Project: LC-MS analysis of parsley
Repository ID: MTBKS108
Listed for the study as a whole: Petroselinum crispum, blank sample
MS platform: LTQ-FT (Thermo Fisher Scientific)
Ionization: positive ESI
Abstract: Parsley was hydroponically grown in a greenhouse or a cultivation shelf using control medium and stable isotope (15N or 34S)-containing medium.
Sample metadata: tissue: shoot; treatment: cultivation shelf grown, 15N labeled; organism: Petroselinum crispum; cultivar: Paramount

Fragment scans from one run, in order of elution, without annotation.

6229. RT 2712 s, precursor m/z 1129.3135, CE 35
920.1638,100

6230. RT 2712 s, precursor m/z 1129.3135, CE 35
781.2332,100
848.6086,84
861.5962,66
1111.8838,66

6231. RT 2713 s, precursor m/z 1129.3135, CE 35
369.7627,41
403.1183,41
449.2145,56
631.0828,45
739.3223,54
817.3491,37
973.9962,61
1032.4086,33
1055.5155,100

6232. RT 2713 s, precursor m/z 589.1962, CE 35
311.1493,29
323.2263,37
325.1840,4
341.1920,5
347.0961,4
353.2853,5
377.0907,7
401.2454,6
417.1276,3
419.2071,4
435.2479,6
487.2138,5
505.2271,11
523.2294,17
541.2336,25
559.1646,100
570.4733,4
571.3401,16

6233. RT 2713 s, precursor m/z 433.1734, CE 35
271.0746,100
415.2477,3

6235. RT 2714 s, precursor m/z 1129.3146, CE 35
327.2388,100
599.4749,79
631.5876,72
806.0042,93
1066.5865,65

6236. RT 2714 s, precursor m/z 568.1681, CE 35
271.0648,73
272.0965,100
273.0839,66
274.0739,43
405.1985,5
406.2982,5
433.1202,10
434.1351,28
435.1398,44
436.1727,78

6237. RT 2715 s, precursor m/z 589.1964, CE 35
229.1504,4
311.2572,33
323.1716,40
325.2219,7
335.1725,9
347.2342,6
365.2040,6
377.3660,6
401.2206,6
419.3758,9
435.1265,4
505.3001,4
523.2804,27
541.3264,24
544.4307,5
553.2334,4
559.2210,100
571.2405,17

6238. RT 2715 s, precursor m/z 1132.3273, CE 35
775.5383,100

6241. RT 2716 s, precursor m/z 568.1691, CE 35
271.0992,72
272.1631,100
273.1014,66
274.1657,45
404.3727,2
405.2199,4
406.2302,6
433.0826,8
434.0879,23
435.1232,45
436.2062,77

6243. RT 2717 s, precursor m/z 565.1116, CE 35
271.0931,100
403.1820,3
433.1096,44

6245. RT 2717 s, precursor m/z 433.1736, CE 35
271.0844,100
415.3571,2

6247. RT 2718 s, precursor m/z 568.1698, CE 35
271.0923,65
272.0925,100
273.0760,70
274.1504,45
405.2613,7
406.2378,7
433.0604,8
434.1397,32
435.1262,43
436.2105,78

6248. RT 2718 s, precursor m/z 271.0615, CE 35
118.9515,9
120.9264,8
144.9132,16
152.9037,100
153.9669,3
163.0445,3
187.0061,2
203.0109,17
225.1098,33
229.0315,34
243.1149,8
253.1442,3

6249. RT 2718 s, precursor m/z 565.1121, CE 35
271.0887,100
403.2482,3
433.1086,44

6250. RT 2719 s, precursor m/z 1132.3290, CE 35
1074.1281,48
1086.6793,100

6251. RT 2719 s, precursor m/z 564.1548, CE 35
310.0110,43
366.1965,100
387.3997,34
546.1923,47

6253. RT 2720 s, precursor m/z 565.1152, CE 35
271.0944,100
403.1859,3
433.0666,44

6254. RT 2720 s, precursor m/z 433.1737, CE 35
271.0780,100

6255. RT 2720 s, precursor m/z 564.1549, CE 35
298.5062,52
402.3328,59
410.5764,86
521.2106,100

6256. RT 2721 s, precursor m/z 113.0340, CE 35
68.8419,24
70.8929,14
95.0226,100

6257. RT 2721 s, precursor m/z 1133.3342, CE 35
337.1700,45
599.2957,31
823.8241,57
851.4484,28
1006.8086,36
1088.0968,100

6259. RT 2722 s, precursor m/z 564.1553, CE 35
535.2227,100
537.3096,83

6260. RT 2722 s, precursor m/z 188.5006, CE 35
61.0672,6
103.8456,4
119.0647,9
142.9201,15
147.0159,24
159.0497,8
161.0933,5
170.0453,14
171.1284,100
174.0977,15

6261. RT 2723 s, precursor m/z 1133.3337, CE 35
874.0714,26
877.6520,40
1088.3068,40
1115.3550,100

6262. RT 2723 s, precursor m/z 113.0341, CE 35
82.9827,38
84.9379,95
95.0146,100

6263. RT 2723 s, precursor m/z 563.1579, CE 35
287.3004,77
294.0013,58
425.0159,100
507.5889,70

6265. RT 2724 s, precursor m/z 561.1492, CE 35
310.3415,100
351.8322,51
355.3355,32
379.2590,36
399.2930,32
428.9924,38
499.4725,35
502.3321,51

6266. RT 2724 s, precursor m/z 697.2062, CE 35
271.1631,62
283.2190,2
313.1393,6
317.2249,7
345.3757,11
355.2446,2
403.2527,41
433.0378,27
513.2997,4
535.2867,2
547.1934,3
565.2073,100
678.8404,11
679.4719,21

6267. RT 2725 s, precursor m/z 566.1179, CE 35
271.0787,100
403.1824,4
433.0907,51

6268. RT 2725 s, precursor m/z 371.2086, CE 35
131.0059,6
133.0306,42
171.1523,7
190.9420,26
209.0765,42
246.8936,10
269.2191,8
300.2871,5
310.7646,9
313.2253,12
325.2528,6
326.3026,6
327.2551,7
329.2275,7
339.1380,8
353.2466,100
362.3164,9

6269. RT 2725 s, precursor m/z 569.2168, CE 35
269.2177,10
271.0894,31
272.1285,56
273.2137,70
274.2018,47
281.2619,8
389.2877,10
405.1314,25
411.3181,12
435.1252,50
436.1193,100
437.2246,56
509.1674,13
521.3233,17
541.4730,10
550.3078,15
551.2759,19
560.1880,7

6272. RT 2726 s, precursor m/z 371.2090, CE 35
145.0462,6
183.1569,7
186.0899,6
191.1734,39
209.1172,64
221.1605,6
235.1891,6
241.2993,6
309.2760,9
324.3755,6
325.3574,10
329.3578,8
335.4081,7
339.1116,9
343.6940,10
352.4365,6
353.3568,100
362.1071,15

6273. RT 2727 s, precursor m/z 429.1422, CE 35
332.4041,100
346.3493,66
367.0669,71
370.0000,100
382.2605,99
385.3297,60
393.1547,54

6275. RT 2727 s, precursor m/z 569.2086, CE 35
271.1119,61
272.1238,100
273.0560,85
274.1672,75
275.1819,25
315.0597,4
370.2717,5
376.1866,5
403.1730,4
406.2763,9
434.0090,38
435.1899,53
436.1819,90
437.2377,18
438.1040,4
493.2214,4
509.4898,5
551.2532,23

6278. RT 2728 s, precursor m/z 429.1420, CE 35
130.9526,19
177.9987,19
344.1574,23
367.3209,36
397.2092,52
410.4113,27
411.2683,100
414.2584,32

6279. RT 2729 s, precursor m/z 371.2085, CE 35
133.0225,25
136.8540,4
157.0943,4
191.0323,11
195.2459,3
209.0597,85
218.1069,5
226.9810,3
262.2721,4
269.1424,3
301.3398,5
311.2201,10
319.6830,6
321.0083,4
325.1489,4
328.3249,5
339.1799,16
353.2943,100

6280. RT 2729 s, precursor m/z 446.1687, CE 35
173.0057,13
181.0876,18
188.9497,5
205.0657,45
223.0610,25
230.8241,7
247.1515,25
271.1394,4
289.0970,18
357.2655,5
375.1393,8
393.0717,85
401.2068,2
411.0219,37
427.3926,5
428.4533,10
429.0702,100

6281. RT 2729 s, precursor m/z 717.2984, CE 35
541.2808,13
559.2112,2
649.1317,4
663.3152,19
667.3165,5
680.4087,8
681.3022,66
685.3359,3
698.5806,31
699.3298,100

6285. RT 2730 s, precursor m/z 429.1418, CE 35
242.9647,22
249.0447,27
259.0786,22
270.1502,50
289.2173,36
291.2807,20
307.1954,29
323.1086,36
367.3519,36
368.0200,27
373.2930,31
385.2919,100
391.9278,27
393.1980,72
400.4057,20
401.3234,36
410.8772,81
412.3793,50

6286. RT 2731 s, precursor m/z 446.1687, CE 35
173.0092,15
181.0767,14
204.9834,81
223.0931,40
247.0621,39
266.2903,4
289.1311,26
306.8975,4
358.2740,3
365.3412,3
375.2403,6
393.1485,89
401.3036,5
411.2013,35
418.9875,3
427.1915,4
428.4182,41
429.0914,100

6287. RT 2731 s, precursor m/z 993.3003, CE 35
602.8671,98
668.8815,76
721.1147,58
722.3267,70
803.2656,100
863.4640,58
954.0433,76

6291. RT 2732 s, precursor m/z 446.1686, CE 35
144.9847,4
173.0694,12
181.0783,18
189.0056,11
205.0321,65
223.1152,32
247.1109,36
271.1955,7
289.1121,22
331.2877,4
375.1840,9
384.3107,4
393.1538,83
401.2867,8
402.4798,3
411.1403,40
428.4522,18
429.0935,100

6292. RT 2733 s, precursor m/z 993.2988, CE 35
595.6104,100
740.4782,75
812.5758,88

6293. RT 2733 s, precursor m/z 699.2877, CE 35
271.1817,9
403.2580,18
404.3232,35
405.2860,10
523.3245,7
541.0794,63
565.1345,8
566.2393,39
613.3922,7
648.4925,10
649.3476,7
653.3511,8
662.6642,15
663.3705,24
667.3080,17
680.3277,77
681.2535,100
684.7590,7

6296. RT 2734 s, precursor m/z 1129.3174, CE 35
517.2452,65
952.7360,100

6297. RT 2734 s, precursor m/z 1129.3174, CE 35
691.3847,35
701.5979,40
997.5161,55
1032.2059,55
1086.1797,35
1093.3672,27
1097.2987,37
1111.4331,100
1115.4536,68

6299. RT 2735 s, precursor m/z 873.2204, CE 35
287.2127,26
329.2493,14
395.2068,14
535.2147,100
559.3074,8
577.4086,8
589.2004,14
606.9081,10
625.1642,28
710.2614,40
711.2394,26
724.4247,9
743.9301,7
749.1328,10
837.2092,9
841.3407,18
854.1880,13
855.1443,36

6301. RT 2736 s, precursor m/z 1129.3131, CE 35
658.7205,52
801.3597,40
1055.9254,43
1111.5679,100

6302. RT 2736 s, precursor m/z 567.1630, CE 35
271.0930,100
272.1026,97
273.0675,73
403.1192,2
404.1863,5
405.2805,6
433.1674,21
434.1438,52
435.1359,66

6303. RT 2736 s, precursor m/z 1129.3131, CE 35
389.2062,36
522.1761,33
531.4335,42
565.4875,96
659.1652,36
779.4041,39
780.2279,61
781.2886,36
792.4570,37
903.5802,33
907.9430,51
1004.5507,57
1006.5784,26
1043.4175,100
1068.6227,63
1097.5854,26
1112.7365,36
1114.5679,42

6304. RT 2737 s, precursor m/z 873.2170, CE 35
287.2138,60
329.1765,39
339.2562,11
395.3356,8
517.1834,17
535.2835,100
559.2574,12
562.3831,10
564.8581,10
577.2072,10
607.2975,29
625.1320,20
642.9329,7
710.2827,51
711.3275,28
837.1638,20
854.5205,13
855.1915,59

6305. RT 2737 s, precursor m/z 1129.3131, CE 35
529.2019,10
599.1537,10
631.2975,100
737.3907,13
741.5649,10
846.2894,8
915.1709,8
973.0320,12
1040.3363,17
1044.9091,9

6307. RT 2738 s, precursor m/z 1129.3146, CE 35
642.6073,70
779.4382,58
848.7432,64
890.1603,88
949.3673,100
953.7323,94
1057.6453,76
1099.3286,76

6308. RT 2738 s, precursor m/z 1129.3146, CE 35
350.0151,80
548.5281,80
667.5382,85
725.6107,89
821.9482,61
913.4777,51
938.4357,80
953.6862,100
998.3870,94
1010.0974,61
1111.4935,51

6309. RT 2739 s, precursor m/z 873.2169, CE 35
287.1329,59
329.0805,19
339.2483,15
395.3619,10
499.2677,7
535.1293,100
559.3423,13
565.1416,7
577.2011,28
607.1896,9
625.1578,34
667.0060,7
693.3716,8
709.1623,9
710.4597,15
711.3325,13
837.0112,12
855.2252,36

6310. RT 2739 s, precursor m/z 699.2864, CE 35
271.1931,9
318.0809,12
346.2379,8
403.3423,9
404.3220,6
405.3796,4
514.1448,5
523.3680,4
540.0257,24
541.2957,70
566.0654,23
617.6287,5
662.2377,20
663.1691,17
666.2289,9
667.4543,9
680.3466,100
681.4385,41

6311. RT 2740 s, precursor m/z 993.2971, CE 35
507.7977,74
636.4743,61
651.8695,52
669.4551,47
797.2605,52
826.0452,34
828.7798,38
832.4585,52
853.2620,87
917.4135,52
955.8125,56
961.4214,74
967.5134,61
975.1733,100

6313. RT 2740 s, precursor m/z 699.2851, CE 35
317.1750,5
318.1241,5
345.2701,10
346.2036,9
404.3161,14
514.3884,5
522.4495,5
540.1901,31
541.1756,63
566.2728,26
648.3343,9
655.2943,7
662.2253,15
663.2006,26
666.3583,7
667.3376,10
680.3575,100
681.2996,47

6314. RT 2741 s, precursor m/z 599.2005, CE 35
271.2091,17
293.0260,10
294.9122,10
351.0825,100
401.2569,9
423.2639,13
469.4450,7
480.4415,11
509.3702,8
513.4656,8
519.2519,43
535.1728,16
541.2867,9
555.6365,22
566.1293,26
567.3182,9
580.2632,21
581.4071,39
